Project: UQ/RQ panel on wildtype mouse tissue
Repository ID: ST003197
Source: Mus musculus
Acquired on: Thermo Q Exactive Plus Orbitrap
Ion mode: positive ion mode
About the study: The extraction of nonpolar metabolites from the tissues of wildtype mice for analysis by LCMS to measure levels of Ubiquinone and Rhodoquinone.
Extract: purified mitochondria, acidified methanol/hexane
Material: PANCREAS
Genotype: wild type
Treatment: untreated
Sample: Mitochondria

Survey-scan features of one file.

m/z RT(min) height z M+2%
857.691 4.85 3.4e4 - -
864.757 4.85 2.7e4 - -
637.642 4.85 2.6e4 - -
753.519 4.86 3.9e4 - -
870.712 4.86 2.6e4 - -
719.541 4.86 2.5e4 2 -
836.562 4.87 8.4e4 - -
837.549 4.87 4.2e4 - -
835.571 4.87 3.9e4 - -
847.620 4.87 3.9e4 - -
716.539 4.87 3.2e4 - -
919.682 4.87 2.8e4 - -
680.610 4.87 2.7e4 - -
766.675 4.87 2.6e4 - -
749.553 4.87 2.4e4 - -
842.679 4.88 6.2e4 - -
730.673 4.88 4.6e4 - -
660.491 4.88 3.6e4 - -
731.658 4.88 2.8e4 1 -
906.693 4.88 2.4e4 - -
795.609 4.89 6.5e4 - -
763.582 4.89 5.9e4 - -
769.582 4.89 5.8e4 - -
791.669 4.89 5.4e4 - -
920.691 4.89 4.0e4 - -
838.556 4.89 4.0e4 - -
663.221 4.89 3.4e4 - -
765.646 4.89 3.4e4 - -
708.655 4.89 2.9e4 - -
690.522 4.89 2.8e4 - -
870.703 4.89 2.7e4 - -
663.269 4.89 2.4e4 - -
664.642 4.90 3.9e4 - -
699.602 4.90 3.4e4 - -
895.727 4.90 3.3e4 - -
717.552 4.91 4.0e4 1 -
713.631 4.91 3.7e4 1 -
804.720 4.91 3.1e4 - -
865.611 4.91 2.6e4 - -
626.579 4.91 2.5e4 - -
712.612 4.92 4.6e4 - -
794.600 4.92 3.3e4 - -
964.817 4.92 3.1e4 - -
625.600 4.92 2.4e4 - -
758.603 4.93 4.0e4 - -
815.649 4.93 2.8e4 - -
746.547 4.93 2.4e4 - -
849.602 4.94 3.8e4 - -
687.627 4.94 3.4e4 1 -
686.641 4.95 6.2e4 - -
820.743 4.95 3.7e4 - -
653.640 4.96 5.1e4 - -
941.747 4.96 2.9e4 - -
917.660 4.97 8.4e4 1 -
912.712 4.97 6.6e4 1 -
656.604 4.97 6.5e4 - -
790.612 4.97 5.8e4 - -
864.268 4.97 5.1e4 - -
664.656 4.97 4.6e4 - -
866.268 4.97 3.8e4 - -
792.556 4.97 3.2e4 - -
919.676 4.97 2.6e4 - -
667.634 4.97 2.4e4 - -
754.645 4.97 2.3e4 - -
724.649 4.97 2.3e4 - -
639.665 4.98 8.3e4 1 -
718.668 4.98 5.7e4 1 46
642.510 4.98 3.4e4 - -
977.724 4.98 2.8e4 2 -
687.400 4.98 2.7e4 - -
661.498 4.98 2.6e4 - -
920.801 4.98 2.6e4 - -
752.657 4.98 2.5e4 - -
704.513 4.98 2.4e4 - -
757.593 4.98 2.4e4 - -
787.615 4.98 2.3e4 - -
688.518 4.99 4.0e4 - -
764.723 4.99 3.7e4 - -
830.683 4.99 3.6e4 - -
888.660 4.99 3.4e4 1 -
843.706 4.99 3.1e4 - -
842.697 4.99 3.0e4 - -
780.719 4.99 2.8e4 - -
923.776 4.99 2.8e4 - -
809.606 4.99 2.6e4 - -
743.648 4.99 2.6e4 - -
886.748 4.99 2.6e4 - -
978.717 4.99 2.5e4 - -
601.457 4.99 2.3e4 - -
726.625 5.00 5.9e4 - -
776.710 5.00 4.6e4 - -
647.458 5.00 4.5e4 - -
640.580 5.00 3.6e4 - -
796.670 5.00 3.3e4 - -
878.780 5.00 3.1e4 - -
669.420 5.00 2.8e4 - -
822.746 5.00 2.8e4 - -
898.760 5.00 2.5e4 - -
685.615 5.00 2.5e4 - -
826.635 5.01 6.0e4 1 -
831.578 5.01 4.5e4 1 -
764.700 5.01 4.0e4 1 -
731.591 5.01 4.0e4 - -
678.639 5.01 3.9e4 - -
748.548 5.01 3.5e4 - -
806.750 5.01 3.0e4 - -
899.764 5.01 2.6e4 - -
808.733 5.01 2.5e4 - -
619.530 5.01 2.4e4 - -
736.684 5.02 3.9e4 - -
732.560 5.02 3.9e4 - -
708.661 5.02 3.4e4 - -
769.676 5.02 3.2e4 - -
609.978 5.02 3.0e4 - -
655.487 5.02 2.9e4 - -
610.393 5.02 2.8e4 - -
939.778 5.02 2.8e4 - -
841.700 5.02 2.7e4 - -
777.574 5.02 2.4e4 - -
825.666 5.03 3.7e4 - -
694.673 5.03 3.0e4 - -
911.724 5.03 2.7e4 - -
907.637 5.03 2.7e4 - -
956.742 5.03 2.3e4 - -
642.604 5.04 8.0e4 1 -
686.583 5.04 8.0e4 - -
836.555 5.04 5.2e4 - -
687.599 5.04 4.5e4 - -
693.680 5.04 4.4e4 - -
796.537 5.04 3.9e4 - -
753.525 5.04 3.6e4 - -
885.741 5.04 3.0e4 1 -
767.530 5.04 2.8e4 - -
815.664 5.04 2.7e4 - -
899.752 5.04 2.7e4 - -
826.153 5.04 2.6e4 - -
621.544 5.04 2.4e4 - -
705.535 5.04 2.4e4 - -
783.563 5.04 2.3e4 - -
772.625 5.05 6.9e4 - -
800.480 5.05 4.5e4 - -
799.483 5.05 4.2e4 - -
801.475 5.05 3.9e4 1 24
648.855 5.05 3.6e4 1 -
648.405 5.05 3.6e4 - -
910.728 5.05 2.6e4 - -
749.552 5.05 2.5e4 - -
787.588 5.05 2.5e4 - -
656.524 5.05 2.4e4 - -
798.493 5.05 2.3e4 - -
669.626 5.05 2.3e4 - -
745.595 5.06 8.0e4 - -
771.607 5.06 7.9e4 - -
740.643 5.06 7.4e4 1 -
751.545 5.06 6.0e4 - -
696.644 5.06 5.3e4 - -
746.582 5.06 4.1e4 - -
869.722 5.06 3.4e4 1 -
897.739 5.06 3.2e4 - -
654.646 5.06 2.9e4 1 -
834.756 5.06 2.8e4 - -
926.778 5.06 2.7e4 - -
811.590 5.07 4.7e4 - -
664.676 5.07 4.6e4 - -
856.688 5.07 3.9e4 1 -
688.505 5.07 3.3e4 1 -
834.224 5.07 2.7e4 1 58
780.710 5.07 2.7e4 - -
734.691 5.07 2.6e4 - -
854.710 5.07 2.6e4 - -
732.675 5.08 4.6e4 1 -
855.175 5.08 3.1e4 - -
842.689 5.08 3.1e4 - -
885.726 5.08 3.0e4 - -
878.775 5.08 2.4e4 - -
902.681 5.09 3.8e4 - -
716.533 5.09 3.5e4 - -
855.709 5.09 2.3e4 - -
884.711 5.10 3.8e4 - -
774.439 5.10 3.7e4 1 -
817.639 5.10 3.1e4 - -
605.528 5.10 2.9e4 - -
770.656 5.10 2.6e4 - -
898.759 5.10 2.4e4 - -
715.508 5.10 2.3e4 - -
814.662 5.11 6.8e4 1 -
836.563 5.11 5.3e4 - -
770.673 5.11 3.9e4 - -
818.619 5.11 3.8e4 - -
819.603 5.11 3.3e4 - -
687.395 5.11 2.5e4 - -
883.694 5.12 4.1e4 2 -
838.603 5.13 4.2e4 1 -
753.514 5.14 2.5e4 - -
894.724 5.14 2.5e4 - -
668.639 5.15 5.8e4 1 -
737.552 5.15 4.6e4 - -
774.448 5.15 3.7e4 - -
754.665 5.15 2.8e4 - -
780.702 5.15 2.4e4 - -
867.663 5.16 5.5e4 - -
916.701 5.16 4.3e4 1 -
928.732 5.16 4.1e4 - -
912.723 5.16 4.0e4 - -
666.638 5.16 3.0e4 - -
919.716 5.16 2.8e4 - -
914.761 5.16 2.8e4 - -
688.642 5.17 4.4e4 1 -
749.548 5.17 3.2e4 - -
744.581 5.18 7.3e4 1 -
727.560 5.18 3.5e4 - -
941.740 5.18 3.4e4 2 -
901.753 5.18 2.9e4 - -
641.588 5.19 3.0e4 - -
796.526 5.20 3.5e4 - -
888.785 5.22 2.6e4 - -
684.641 5.22 2.5e4 - -
824.652 5.23 7.7e4 1 -
867.705 5.23 2.9e4 - -
755.682 5.24 2.6e4 - -
644.625 5.25 8.1e4 1 29
930.724 5.25 3.3e4 1 -
658.613 5.26 7.6e4 1 25
900.752 5.26 4.3e4 - -
970.751 5.26 2.8e4 1 -
793.581 5.26 2.5e4 - -
750.732 5.26 2.4e4 - -
600.614 5.26 2.4e4 1 -
848.775 5.26 2.3e4 1 -
688.520 5.27 3.7e4 1 -
800.658 5.27 2.6e4 - -
661.499 5.27 2.6e4 - -
888.774 5.27 2.4e4 - -
937.754 5.27 2.4e4 - -
916.739 5.28 3.5e4 - -
912.746 5.28 3.2e4 - -
768.678 5.29 4.5e4 - -
794.705 5.29 4.2e4 - -
799.648 5.29 3.1e4 - -
911.736 5.29 2.7e4 - -
753.518 5.30 2.9e4 - -
942.765 5.31 4.4e4 1 -
632.553 5.31 2.9e4 - -
970.764 5.31 2.7e4 - -
840.540 5.31 2.6e4 - -
655.600 5.32 4.7e4 - -
769.683 5.32 3.2e4 - -
911.721 5.32 2.4e4 - -
680.659 5.33 5.6e4 1 -
640.677 5.33 3.0e4 - -
837.565 5.33 2.8e4 - -
949.703 5.33 2.6e4 - -
778.731 5.33 2.5e4 1 -
938.287 5.34 3.4e4 - -
940.285 5.34 2.6e4 - -
944.744 5.35 5.5e4 1 -
814.659 5.35 4.5e4 - -
893.703 5.35 3.1e4 - -
770.559 5.35 2.8e4 - -
720.685 5.35 2.3e4 1 -
635.463 5.36 2.7e4 - -
720.694 5.36 2.6e4 1 -
790.619 5.37 5.2e4 - -
744.559 5.37 3.8e4 - -
698.651 5.37 2.9e4 - -
705.131 5.38 7.6e4 1 64
752.513 5.38 6.9e4 - -
732.545 5.38 3.6e4 - -
750.522 5.38 3.6e4 - -
815.676 5.38 3.2e4 - -
834.595 5.38 2.5e4 - -
777.580 5.38 2.3e4 - -
687.399 5.38 2.3e4 - -
642.508 5.39 3.9e4 - -
890.793 5.40 3.6e4 1 -
730.568 5.42 6.4e4 - -
743.533 5.42 4.5e4 - -
786.595 5.42 3.9e4 - -
729.561 5.42 3.6e4 - -
679.484 5.42 3.4e4 - -
835.572 5.42 3.0e4 - -
843.715 5.42 2.8e4 - -
752.527 5.43 6.9e4 - -
744.539 5.43 6.0e4 1 -
869.720 5.43 4.3e4 - -
742.538 5.43 4.1e4 - -
647.418 5.43 4.1e4 - -
735.568 5.43 4.0e4 - -
784.579 5.43 3.9e4 1 -
783.563 5.43 3.6e4 - -
886.757 5.43 3.5e4 1 -
688.507 5.43 3.5e4 - -
864.782 5.43 3.1e4 - -
917.701 5.43 2.9e4 - -
802.482 5.43 2.7e4 - -
840.710 5.43 2.4e4 - -
934.887 5.43 2.4e4 - -
750.716 5.43 2.3e4 - -
897.713 5.44 5.0e4 - -
621.444 5.44 4.7e4 - -
746.552 5.44 4.1e4 1 79
732.560 5.44 3.6e4 - -
912.767 5.44 3.6e4 - -
792.559 5.44 3.5e4 - -
658.510 5.44 3.4e4 - -
753.548 5.44 2.9e4 1 -
650.870 5.44 2.4e4 - -
791.539 5.44 2.3e4 - -
686.403 5.45 7.3e4 - -
896.725 5.45 5.8e4 - -
895.729 5.45 5.4e4 - -
611.616 5.45 3.5e4 - -
801.483 5.45 2.9e4 - -
688.608 5.45 2.6e4 - -
837.563 5.45 2.5e4 - -
818.456 5.45 2.5e4 - -
907.642 5.45 2.5e4 - -
669.624 5.45 2.5e4 - -
716.553 5.46 3.6e4 - -
836.746 5.46 2.6e4 - -
775.576 5.46 2.5e4 - -
944.757 5.47 3.5e4 - -
889.792 5.47 2.8e4 - -
791.555 5.47 2.3e4 - -
869.726 5.48 4.0e4 - -
862.764 5.48 3.4e4 1 -
635.473 5.48 2.7e4 - -
829.717 5.48 2.4e4 - -
661.498 5.48 2.4e4 - -
787.614 5.48 2.3e4 - -
914.791 5.49 4.0e4 1 -
828.700 5.49 3.8e4 1 -
745.674 5.49 2.7e4 - -
926.771 5.49 2.5e4 - -
824.596 5.50 5.6e4 - -
866.721 5.50 4.8e4 1 61
968.787 5.50 2.6e4 - -
855.747 5.50 2.4e4 1 -
972.771 5.51 6.4e4 1 36
864.699 5.51 4.7e4 - -
888.782 5.51 4.5e4 - -
865.701 5.51 4.2e4 - -
611.626 5.51 3.3e4 - -
883.757 5.51 2.6e4 - -
923.732 5.52 4.4e4 - -
921.739 5.52 3.8e4 - -
631.625 5.52 3.7e4 - -
977.719 5.52 2.9e4 - -
882.754 5.52 2.8e4 - -
949.724 5.55 3.4e4 1 -
748.550 5.55 3.2e4 - -
655.496 5.55 2.8e4 - -
679.679 5.55 2.4e4 - -
732.549 5.57 3.2e4 - -
763.604 5.58 5.4e4 - -
841.699 5.61 3.5e4 - -
689.518 5.61 2.3e4 - -
840.694 5.63 4.0e4 - -
863.625 5.63 2.6e4 - -
753.510 5.63 2.5e4 - -
774.586 5.65 3.0e4 - -
847.664 5.65 2.6e4 - -
659.507 5.65 2.4e4 - -
873.690 5.66 4.2e4 1 -
645.495 5.66 3.0e4 - -
901.743 5.68 3.0e4 - -
889.654 5.68 2.4e4 - -
842.714 5.69 6.9e4 1 -
899.715 5.69 5.9e4 - -
646.654 5.69 5.8e4 1 -
790.625 5.70 4.6e4 - -
893.700 5.70 3.2e4 - -
793.593 5.70 2.4e4 - -
980.279 5.71 6.9e4 1 89
811.587 5.71 5.4e4 - -
871.744 5.73 3.3e4 1 -
845.733 5.73 2.8e4 - -
893.689 5.73 2.8e4 - -
796.541 5.74 2.7e4 - -
793.575 5.75 2.5e4 - -
679.484 5.78 3.9e4 - -
814.643 5.78 3.0e4 - -
916.825 5.78 2.3e4 - -
697.650 5.79 4.4e4 1 -
647.417 5.79 3.8e4 - -
675.666 5.79 3.0e4 1 -
692.696 5.80 6.3e4 1 18
890.798 5.80 3.8e4 - -
753.514 5.81 2.8e4 - -
890.631 5.81 2.7e4 - -
643.612 5.81 2.6e4 1 26
787.610 5.81 2.6e4 - -
750.519 5.81 2.6e4 - -
837.565 5.81 2.6e4 - -
605.407 5.81 2.4e4 - -
621.630 5.82 8.4e4 1 -
817.457 5.82 5.7e4 1 -
730.424 5.82 5.2e4 1 -
864.777 5.82 3.5e4 1 -
856.736 5.86 4.9e4 1 -
